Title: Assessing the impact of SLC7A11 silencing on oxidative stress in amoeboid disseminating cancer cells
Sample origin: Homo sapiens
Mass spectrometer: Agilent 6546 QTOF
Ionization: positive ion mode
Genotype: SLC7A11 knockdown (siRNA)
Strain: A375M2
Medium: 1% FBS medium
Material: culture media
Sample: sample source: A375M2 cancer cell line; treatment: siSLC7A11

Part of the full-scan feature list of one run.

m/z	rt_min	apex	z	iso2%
574.458	0.17	1.8e4	1	-
350.890	0.17	1.6e4	-	-
560.469	0.17	6.5e3	-	-
282.903	0.18	1.5e4	-	-
556.369	0.18	1.3e4	-	-
534.383	0.18	7.6e3	2	-
396.883	0.18	6.7e3	-	-
266.926	0.18	5.6e3	-	-
140.916	0.20	3.7e4	-	-
110.008	0.20	2.5e4	1	19
143.996	0.20	2.3e4	-	-
344.873	0.20	2.1e4	-	-
339.371	0.20	1.8e4	1	-
128.018	0.20	1.6e4	-	-
474.831	0.20	1.2e4	-	-
458.853	0.20	1.0e4	-	-
328.896	0.20	9.9e3	-	-
599.362	0.20	7.7e3	1	-
170.926	0.20	6.4e3	-	-
182.961	0.20	6.4e3	-	-
385.169	0.20	6.3e3	-	-
125.985	0.20	6.3e3	-	-
215.919	0.20	5.9e3	-	-
162.972	0.22	1.2e4	-	-
126.966	0.22	6.1e3	-	-
100.956	0.23	7.1e3	-	-
186.006	0.27	1.1e4	-	-
140.001	0.33	1.2e4	-	-
627.647	0.33	9.8e3	-	-
136.930	0.37	2.8e4	-	-
143.153	0.40	1.5e4	-	-
117.930	0.42	6.0e3	-	-
160.180	0.47	2.7e4	1	-
120.935	0.47	2.6e4	-	-
204.887	0.50	1.1e4	-	-
124.086	0.50	9.6e3	-	-
174.877	0.53	8.5e3	-	-
288.839	0.53	6.2e3	-	-
298.868	0.57	2.2e4	-	-
101.949	0.58	2.7e4	-	-
258.880	0.58	5.9e3	-	-
282.891	0.60	1.0e4	-	-
118.946	0.60	7.3e3	-	-
233.890	0.60	7.0e3	-	-
236.898	0.62	3.6e4	-	-
320.850	0.62	6.0e3	-	-
126.935	0.63	1.5e4	-	-
252.863	0.63	8.0e3	-	-
255.943	0.63	6.0e3	-	-
117.930	0.65	1.8e4	-	-
450.808	0.65	9.1e3	-	-
304.885	0.65	6.7e3	-	-
109.942	0.65	6.6e3	-	-
224.885	0.65	5.8e3	-	-
100.963	0.68	5.9e3	-	-
116.940	0.70	3.2e4	-	-
218.888	0.70	7.5e3	-	-
410.816	0.70	7.3e3	-	-
626.766	0.70	6.5e3	-	-
428.826	0.72	2.5e4	-	-
434.842	0.72	1.2e4	-	-
226.896	0.72	8.6e3	-	-
196.916	0.73	1.3e4	-	-
436.819	0.73	6.0e3	-	-
306.889	0.77	9.1e3	-	-
510.823	0.77	6.3e3	-	-
218.948	0.79	5.6e3	-	-
414.838	0.80	3.3e4	-	-
302.890	0.80	2.1e4	-	-
207.922	0.80	1.4e4	-	-
118.927	0.80	8.9e3	-	-
197.923	0.80	5.6e3	-	-
200.928	0.82	2.6e4	-	-
590.800	0.82	2.1e4	-	-
510.825	0.82	7.8e3	-	-
152.907	0.82	7.5e3	-	-
278.905	0.84	1.3e4	1	-
228.923	0.84	1.1e4	-	-
612.780	0.84	8.3e3	-	-
788.742	0.84	7.8e3	-	-
596.815	0.84	7.5e3	-	-
398.872	0.85	3.4e4	-	-
198.917	0.85	1.6e4	-	-
396.827	0.87	1.2e4	-	-
358.881	0.87	1.1e4	-	-
420.854	0.89	1.2e4	-	-
218.909	0.89	8.0e3	-	-
395.864	0.89	6.7e3	-	-
402.858	0.90	6.7e3	-	-
296.915	0.90	5.8e3	-	-
766.763	0.92	1.1e4	-	-
314.877	0.92	1.1e4	-	-
574.832	0.94	1.4e4	-	-
396.895	0.94	8.8e3	-	-
550.877	0.95	7.6e3	-	-
802.730	0.95	5.6e3	-	-
964.708	0.95	5.6e3	-	-
196.916	0.97	1.4e4	-	-
610.803	0.97	1.1e4	-	-
427.825	0.99	7.5e3	-	-
604.789	1.00	1.2e4	-	-
239.965	1.00	1.1e4	-	-
394.853	1.00	5.7e3	-	-
412.860	1.02	3.2e4	-	-
750.794	1.02	8.8e3	-	-
418.876	1.02	6.6e3	-	-
202.923	1.04	1.0e4	-	-
619.753	1.04	6.1e3	-	-
786.766	1.05	8.2e3	-	-
594.839	1.05	7.1e3	-	-
780.751	1.07	8.7e3	-	-
942.729	1.07	6.3e3	-	-
795.716	1.07	6.2e3	-	-
603.787	1.09	7.3e3	-	-
926.760	1.09	6.5e3	-	-
552.854	1.10	3.9e4	-	-
942.724	1.10	6.7e3	-	-
114.091	1.10	6.1e3	-	-
1294.657	1.10	6.0e3	-	-
126.054	1.14	1.1e4	-	-
405.844	1.15	1.6e4	-	-
904.779	1.17	1.3e4	-	-
1118.688	1.17	7.4e3	-	-
904.794	1.17	7.2e3	-	-
1131.673	1.17	5.7e3	-	-
728.817	1.19	1.5e4	-	-
704.858	1.19	1.4e4	-	-
419.084	1.19	5.7e3	-	-
581.807	1.20	2.5e4	-	-
1102.722	1.20	6.9e3	-	-
933.731	1.20	6.4e3	-	-
726.838	1.22	3.6e4	-	-
1109.694	1.22	9.6e3	1	-
1094.731	1.24	2.4e4	-	-
1080.742	1.24	1.4e4	-	-
178.974	1.24	1.0e4	-	-
551.868	1.24	6.0e3	-	-
528.896	1.25	2.7e4	1	-
1254.727	1.25	1.8e4	1	14
1270.693	1.25	1.3e4	1	-
880.820	1.25	1.3e4	-	-
1056.783	1.25	1.0e4	-	-
1606.651	1.25	5.7e3	-	-
110.939	1.27	9.7e3	-	-
1078.763	1.29	2.6e4	1	14
757.769	1.29	8.2e3	-	-
902.800	1.32	2.8e4	-	-
1446.653	1.32	6.0e3	-	-
198.961	1.34	2.1e4	-	-
1232.746	1.34	6.2e3	-	-
159.963	1.35	1.3e4	-	-
1430.690	1.35	1.0e4	-	-
1452.668	1.35	9.0e3	-	-
1100.743	1.37	1.7e4	-	-
1628.627	1.37	5.8e3	1	29
918.768	1.39	2.7e4	1	11
1276.706	1.39	1.4e4	-	-
1468.634	1.39	1.2e4	1	-
112.954	1.39	6.2e3	-	-
1644.593	1.39	5.8e3	-	-
1292.672	1.40	1.8e4	-	-
252.143	1.44	1.5e4	-	-
567.846	1.50	7.3e3	-	-
1484.601	1.50	5.6e3	-	-
198.961	1.52	2.3e4	-	-
1116.709	1.52	2.1e4	-	-
1308.640	1.57	8.0e3	-	-
1298.687	1.57	7.3e3	-	-
104.106	1.59	7.0e3	-	-
1298.690	1.59	5.8e3	-	-
1666.573	1.59	5.6e3	1	-
176.979	1.60	3.4e4	1	-
940.747	1.62	2.3e4	-	-
1490.615	1.65	7.2e3	1	29
922.004	1.67	2.7e4	1	-
924.781	1.67	1.8e4	-	-
391.883	1.67	8.4e3	-	-
1314.652	1.67	8.0e3	-	-
1122.724	1.69	7.5e3	-	-
748.819	1.72	1.7e4	-	-
1132.677	1.72	9.6e3	-	-
1468.648	1.72	6.0e3	-	-
764.785	1.74	2.6e4	-	-
198.961	1.74	1.9e4	-	-
356.892	1.74	1.0e4	-	-
572.858	1.77	2.4e4	-	-
568.845	1.77	7.0e3	-	-
121.050	1.82	3.6e4	-	-
396.895	1.85	2.7e4	-	-
946.763	1.85	8.9e3	-	-
582.814	1.87	6.1e3	-	-
750.798	1.87	5.9e3	-	-
962.729	1.89	1.1e4	-	-
1138.691	1.89	9.9e3	-	-
766.764	1.89	5.9e3	-	-
372.869	1.90	3.1e4	-	-
375.904	1.90	1.4e4	-	-
1330.618	1.90	5.6e3	-	-
123.054	1.92	7.1e3	-	-
956.715	1.94	1.3e4	1	-
